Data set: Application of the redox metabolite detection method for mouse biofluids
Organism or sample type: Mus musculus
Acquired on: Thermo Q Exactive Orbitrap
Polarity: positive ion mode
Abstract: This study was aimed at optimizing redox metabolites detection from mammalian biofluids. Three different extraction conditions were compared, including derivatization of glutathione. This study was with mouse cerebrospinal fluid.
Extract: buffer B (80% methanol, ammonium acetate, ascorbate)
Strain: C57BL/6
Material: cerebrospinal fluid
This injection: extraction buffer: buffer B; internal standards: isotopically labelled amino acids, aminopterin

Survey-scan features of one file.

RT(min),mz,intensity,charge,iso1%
0.09,74.096,5.6e7,-,-
0.19,74.096,5.1e7,-,-
0.32,135.101,6.1e5,-,-
0.44,74.113,1.2e5,-,-
0.92,74.096,2.5e7,-,-
1.12,130.159,3.5e6,-,-
1.30,399.250,3.9e5,1,18
1.35,74.096,2.0e7,-,-
1.35,130.159,3.0e6,-,-
1.37,339.311,8.3e4,-,-
1.47,74.099,1.6e5,-,-
1.65,74.096,2.0e7,-,-
1.80,628.193,8.4e4,1,49
1.83,371.100,8.5e4,-,-
1.90,610.183,1.5e5,1,48
1.93,74.096,1.5e7,1,3
1.93,449.348,2.9e6,1,25
1.93,393.285,2.2e6,1,24
1.93,421.317,1.0e6,1,22
1.93,376.259,8.1e5,1,24
1.93,237.196,2.8e5,-,-
1.95,304.175,4.4e5,1,16
1.95,332.206,2.0e5,-,-
1.95,421.145,1.4e5,-,-
1.95,287.148,8.6e4,-,-
1.95,684.202,8.5e4,-,-
2.05,273.253,9.3e4,-,-
2.05,444.331,8.1e4,-,-
2.10,228.195,3.9e5,1,16
2.13,74.096,1.2e7,-,-
2.13,113.060,4.0e5,-,-
2.13,198.039,2.3e5,-,-
2.13,219.122,2.3e5,-,-
2.13,236.149,1.5e5,-,-
2.13,264.180,1.4e5,-,-
2.13,217.107,1.2e5,-,-
2.13,214.180,9.2e4,-,-
2.15,248.076,5.3e5,-,-
2.15,238.089,3.7e5,-,-
2.15,293.134,1.7e5,-,-
2.18,238.099,6.3e7,1,14
2.18,125.015,1.1e6,1,8
2.18,220.088,2.5e5,-,-
2.18,239.097,2.5e5,-,-
2.18,220.133,1.7e5,-,-
2.18,365.300,1.6e5,-,-
2.18,283.055,9.4e4,-,-
2.18,186.076,8.9e4,-,-
2.18,188.055,8.9e4,-,-
2.18,520.332,8.9e4,-,-
2.20,238.000,9.3e4,-,-
2.23,244.190,5.2e5,1,11
2.23,238.109,2.5e5,-,-
2.23,238.115,1.3e5,-,-
2.23,183.101,9.3e4,-,-
2.23,222.086,8.6e4,-,-
2.23,296.097,8.5e4,-,-
2.25,249.115,1.1e6,1,16
2.25,226.180,6.1e5,1,14
2.25,179.062,3.3e5,1,18
2.25,289.248,2.5e5,-,-
2.25,432.279,2.4e5,1,16
2.25,476.306,1.6e5,-,-
2.28,207.057,1.1e6,1,12
2.28,394.134,2.8e5,1,19
2.28,238.199,1.1e5,-,-
2.28,273.107,8.5e4,-,-
2.30,224.083,3.6e6,1,12
2.30,388.253,3.2e5,1,13
2.30,256.081,2.6e5,-,-
2.30,354.139,2.5e5,-,-
2.33,326.107,1.2e5,-,-
2.33,309.128,1.1e5,-,-
2.33,250.092,1.0e5,-,-
2.35,135.101,2.3e6,1,8
2.35,230.065,1.7e6,1,10
2.35,162.076,2.4e5,-,-
2.35,89.060,2.3e5,-,-
2.35,117.091,1.8e5,-,-
2.35,73.065,1.5e5,-,-
2.35,212.164,1.1e5,-,-
2.35,148.060,8.4e4,-,-
2.38,218.066,1.9e6,1,10
2.38,344.227,3.4e5,1,12
2.38,152.128,2.2e5,-,-
2.38,130.050,2.1e5,-,-
2.40,74.096,1.3e7,-,-
2.40,281.134,7.1e5,1,12
2.40,254.094,2.6e5,1,18
2.40,198.039,1.6e5,-,-
2.40,186.039,1.1e5,-,-
2.40,251.175,9.0e4,-,-
2.43,235.099,9.8e5,1,16
2.43,183.076,9.3e5,1,9
2.43,300.201,4.7e5,-,-
2.43,350.107,4.6e5,-,-
2.43,283.175,2.9e5,-,-
2.43,305.050,2.0e5,-,-
2.43,274.091,1.7e5,-,-
2.43,232.081,1.6e5,-,-
2.43,199.107,1.5e5,-,-
2.43,328.232,1.4e5,-,-
2.43,178.071,1.2e5,-,-
2.43,241.133,1.1e5,-,-
2.43,211.107,1.1e5,-,-
2.43,192.086,9.9e4,-,-
2.43,358.076,8.6e4,-,-
2.45,192.159,2.7e6,1,9
2.45,239.148,1.4e6,1,10
2.45,185.055,1.2e6,1,9
2.45,222.097,1.1e6,-,-
2.45,242.066,8.9e5,1,11
2.45,244.081,5.2e5,1,11
2.45,203.055,4.6e5,-,-
2.45,284.206,3.2e5,-,-
2.45,256.175,2.9e5,-,-
2.45,276.071,1.4e5,-,-
2.45,171.040,1.2e5,-,-
2.45,266.123,1.1e5,-,-
2.45,265.110,1.1e5,-,-
2.45,155.081,8.2e4,-,-
2.45,174.149,8.2e4,-,-
2.48,243.047,1.3e5,-,-
2.48,213.087,9.4e4,-,-
2.53,185.092,3.2e5,-,-
2.53,223.052,1.0e5,1,27
2.53,205.041,8.9e4,-,-
2.55,74.096,1.2e7,-,-
2.55,240.078,5.7e6,1,12
2.55,195.057,2.3e5,-,-
2.55,211.180,1.6e5,-,-
2.55,242.094,1.5e5,-,-
2.55,215.066,1.2e5,-,-
2.55,267.089,1.0e5,-,-
2.55,177.046,9.4e4,-,-
2.55,214.071,9.2e4,-,-
2.58,195.123,2.5e6,1,9
2.58,240.180,3.3e5,-,-
2.58,226.071,1.6e5,-,-
2.58,212.149,1.4e5,-,-
2.60,196.060,8.7e4,-,-
2.63,74.096,8.1e6,-,-
2.65,141.066,1.2e6,1,7
2.65,139.086,1.1e5,-,-
2.65,155.045,1.1e5,-,-
2.68,221.110,5.8e6,1,13
2.68,251.094,1.4e6,1,15
2.68,199.071,7.8e5,1,9
2.68,109.040,2.5e5,-,-
2.68,227.175,2.0e5,-,-
2.68,181.026,1.8e5,-,-
2.68,252.107,1.8e5,-,-
2.68,281.222,1.1e5,-,-
2.68,322.113,9.2e4,-,-
2.70,260.076,2.9e5,1,11
2.70,104.070,2.8e5,-,-
2.70,224.076,2.5e5,-,-
2.70,251.013,1.8e5,-,-
2.70,169.133,8.7e4,-,-
2.70,172.097,8.5e4,-,-
2.73,207.050,1.8e5,-,-
2.73,127.086,1.5e5,-,-
2.73,189.039,1.3e5,-,-
2.76,229.031,9.0e5,1,8
2.76,253.091,4.5e5,-,-
2.76,161.044,1.3e5,-,-
2.76,248.076,1.0e5,-,-
2.78,74.096,1.0e7,-,-
2.78,246.097,1.3e5,-,-
2.78,292.102,1.3e5,-,-
2.78,228.086,1.3e5,-,-
2.78,184.024,1.2e5,-,-
2.78,216.050,1.1e5,-,-
2.78,258.060,1.0e5,-,-
2.78,215.102,9.6e4,-,-
2.78,266.087,9.5e4,-,-
2.83,127.050,9.4e6,1,6
2.83,95.024,7.7e5,-,-
2.83,125.071,2.7e5,-,-
2.83,281.105,1.2e5,-,-
2.86,113.034,5.9e5,-,-
2.88,151.096,2.5e6,1,7
2.88,168.123,5.9e5,1,7
2.88,170.045,1.8e5,-,-
2.88,188.055,1.2e5,-,-
2.91,74.096,9.0e6,-,-
2.91,171.076,1.9e6,1,7
2.91,146.045,1.6e5,-,-
2.91,196.154,1.3e5,-,-
2.93,155.118,1.6e5,-,-
2.93,256.073,1.3e5,-,-
2.93,229.081,9.3e4,-,-
2.93,197.128,9.1e4,-,-
3.01,159.029,2.8e5,-,-
3.03,169.097,2.0e5,-,-
3.03,321.129,9.3e4,-,-
3.03,202.993,9.3e4,-,-
3.06,157.061,1.4e6,1,7
3.06,143.045,2.0e5,-,-
3.06,125.034,9.5e4,-,-
3.06,417.039,8.6e4,-,-
3.11,144.982,9.3e5,1,4
3.11,415.042,1.4e5,-,-
3.11,176.055,1.2e5,-,-
3.13,253.191,4.2e5,1,15
3.13,191.066,3.2e5,-,-
3.13,159.040,2.8e5,-,-
3.13,137.071,1.3e5,-,-
3.13,358.979,8.7e4,-,-
3.13,149.013,8.4e4,-,-
3.13,208.154,8.2e4,-,-
3.16,74.096,9.5e6,-,-
3.16,155.081,1.1e6,1,10
3.16,83.060,3.4e5,-,-
3.16,201.087,1.7e5,-,-
3.16,291.118,1.1e5,-,-
3.18,90.055,3.5e5,-,-
3.18,220.081,1.2e5,-,-
3.21,123.055,2.6e6,1,7
3.23,172.060,8.0e4,-,-
3.28,153.066,8.7e5,1,8
3.28,120.065,4.0e5,-,-
3.28,234.097,3.0e5,-,-
3.28,141.102,1.9e5,-,-
3.28,154.050,1.6e5,-,-
3.28,74.098,1.1e5,-,-
3.28,102.055,8.1e4,-,-
3.31,165.013,1.3e5,-,-
3.33,192.086,4.1e5,1,12
3.36,236.998,2.0e5,-,-
3.36,315.070,1.1e5,-,-
3.41,141.066,2.5e5,-,-
3.41,143.081,1.1e5,-,-
3.41,188.075,8.3e4,-,-
3.51,187.071,1.0e6,-,-
3.51,121.040,4.5e5,-,-
3.51,139.050,3.2e5,-,-
3.51,178.122,1.3e5,-,-
3.53,382.187,1.7e5,-,-
3.53,458.130,1.6e5,1,25
3.53,299.095,1.0e5,-,-
3.53,187.107,8.7e4,-,-
3.56,185.092,7.9e6,-,-
3.56,277.015,1.7e5,-,-
3.59,354.156,2.3e6,1,14
3.59,326.125,8.2e5,1,14
3.59,325.128,2.2e5,-,-
3.59,248.124,1.5e5,-,-
3.59,430.098,1.0e5,-,-
3.61,353.160,6.1e5,-,-
3.61,300.091,4.1e5,1,9
3.61,188.055,3.6e5,-,-
3.61,272.060,2.5e5,-,-
3.61,203.066,1.6e5,-,-
3.61,309.098,1.3e5,-,-
3.61,457.133,9.1e4,-,-
3.64,239.175,8.5e5,1,16
3.64,343.130,5.1e5,1,16
3.64,169.061,2.1e5,-,-
3.64,208.081,2.0e5,-,-
3.64,342.134,1.3e5,-,-
3.66,185.092,1.1e7,1,9
3.66,207.074,1.4e6,1,8
3.66,167.081,6.8e5,1,9
3.66,149.071,2.0e5,-,-
3.66,154.061,9.2e4,-,-
3.71,230.987,2.5e5,-,-
3.71,222.097,1.6e5,-,-
3.74,219.097,1.2e5,-,-
3.74,113.066,1.1e5,-,-
3.81,113.071,1.7e7,1,6
3.81,127.087,1.6e6,1,6
3.81,95.060,5.8e5,1,5
3.81,114.068,1.3e5,-,-
3.84,113.074,8.4e4,-,-
3.86,74.096,7.6e6,-,-
3.86,150.112,3.3e5,-,-
3.89,118.123,2.4e5,-,-
3.91,74.096,4.8e6,-,-
3.91,876.799,1.5e5,-,-
3.96,148.982,2.2e5,-,-
3.96,171.076,2.0e5,-,-
3.96,243.097,1.7e5,-,-
3.96,150.076,1.7e5,-,-
3.96,400.967,8.1e4,-,-
3.99,217.082,7.6e5,1,9
3.99,274.975,1.9e5,-,-
4.16,268.104,5.7e5,1,12
4.16,181.090,1.9e5,1,15
4.19,215.102,3.0e5,1,13
4.24,157.170,2.0e5,-,-
4.26,74.096,5.5e6,-,-
4.26,180.086,2.5e6,-,-
4.26,143.081,1.7e6,-,-
4.26,220.118,1.1e6,1,10
4.26,157.097,5.3e5,1,7
4.26,252.107,1.4e5,-,-
4.26,162.076,1.1e5,-,-
4.31,162.998,9.6e4,-,-
4.36,161.056,2.7e5,-,-
4.36,267.008,2.6e5,-,-
4.47,139.050,1.4e5,-,-
4.49,143.081,4.1e6,1,6
4.52,74.096,5.5e6,-,-
4.52,125.071,2.8e5,-,-
4.52,191.066,1.1e5,-,-
4.59,199.071,3.7e5,1,10
4.59,297.180,1.4e5,-,-
4.59,239.063,9.3e4,-,-
4.62,217.082,1.1e6,1,9
4.62,141.113,4.7e5,1,7
4.62,173.092,8.1e4,-,-
4.64,210.133,1.7e5,-,-
4.64,192.086,1.5e5,-,-
4.72,408.272,8.1e4,-,-
4.74,114.066,1.5e6,1,4
4.74,188.055,2.6e5,-,-
4.74,232.019,8.3e4,-,-
4.84,150.076,2.4e5,-,-
4.84,241.154,8.5e4,-,-
4.87,74.096,4.7e6,-,-
4.87,201.087,6.6e5,-,-
4.87,175.110,2.5e5,-,-
4.89,166.086,9.6e5,1,10
4.89,120.081,5.5e5,1,8
4.92,176.113,3.4e6,-,-
4.92,129.105,1.7e6,-,-
4.92,242.066,1.5e5,-,-
4.92,128.101,1.3e5,-,-
4.97,223.069,2.3e5,-,-
4.99,158.117,3.1e5,-,-
5.04,317.097,1.6e5,1,20
5.07,148.060,1.9e5,-,-
5.09,185.056,1.7e5,-,-
5.19,143.154,8.2e4,-,-
5.22,112.050,8.2e4,-,-
5.27,137.046,5.3e5,1,7
5.29,245.998,1.5e5,-,-
5.42,135.101,4.4e5,-,-
5.45,173.092,2.4e6,1,8
5.45,129.066,1.1e6,1,5
5.45,111.055,9.2e5,1,8
5.45,437.345,1.0e5,-,-
5.45,394.352,8.6e4,-,-
5.52,86.096,8.5e4,-,-
5.57,144.102,4.7e5,1,9
5.57,132.102,2.7e5,-,-
5.62,139.119,1.3e6,-,-
5.67,130.159,1.6e6,-,-
5.67,407.269,2.6e5,-,-
5.75,185.092,1.1e5,-,-
5.77,114.091,5.1e5,-,-
5.77,128.953,3.7e5,-,-
5.77,219.097,8.3e4,-,-
5.87,204.123,1.4e6,1,9
5.90,259.092,1.6e5,-,-
5.90,269.088,1.5e5,-,-
5.90,277.102,9.0e4,-,-
5.92,137.046,4.9e5,-,-
5.97,271.092,2.8e5,-,-
5.97,92.110,2.5e5,-,-
5.97,291.069,1.8e5,-,-
6.00,118.086,1.1e6,-,-
6.02,74.096,3.4e6,-,-
6.02,139.119,1.7e6,-,-
6.02,173.056,1.4e5,-,-
6.02,231.097,1.2e5,-,-
6.10,164.092,1.3e5,-,-
6.12,118.086,1.1e6,1,6
6.15,242.113,2.0e5,1,12
6.17,156.072,6.3e5,-,-
6.17,150.058,2.4e5,-,-
6.17,138.049,2.1e5,-,-
6.20,233.003,6.6e5,-,-
6.20,189.087,4.1e5,1,9
6.20,130.050,2.2e5,-,-
6.20,211.069,1.2e5,-,-
6.22,188.070,2.8e5,1,14
6.22,205.097,2.6e5,1,12
6.22,189.039,2.2e5,-,-
6.22,120.065,2.0e5,-,-
6.22,443.017,9.3e4,-,-
6.25,170.970,3.1e5,-,-
6.28,139.050,4.4e5,-,-
6.28,248.977,8.6e4,-,-
6.33,74.096,3.6e6,-,-
6.33,130.159,1.3e6,-,-
6.33,102.055,2.3e5,-,-
6.33,254.985,1.3e5,-,-
6.35,203.102,1.1e6,1,8
6.35,162.112,8.5e4,-,-
6.45,130.159,1.4e6,-,-
6.45,138.055,1.1e5,-,-
6.58,114.091,4.9e5,-,-
6.58,159.076,2.8e5,1,6
6.58,141.066,2.1e5,-,-
6.70,135.102,4.1e5,-,-
6.70,144.982,2.5e5,-,-
6.70,157.061,8.7e4,-,-
6.73,229.154,1.4e5,1,16
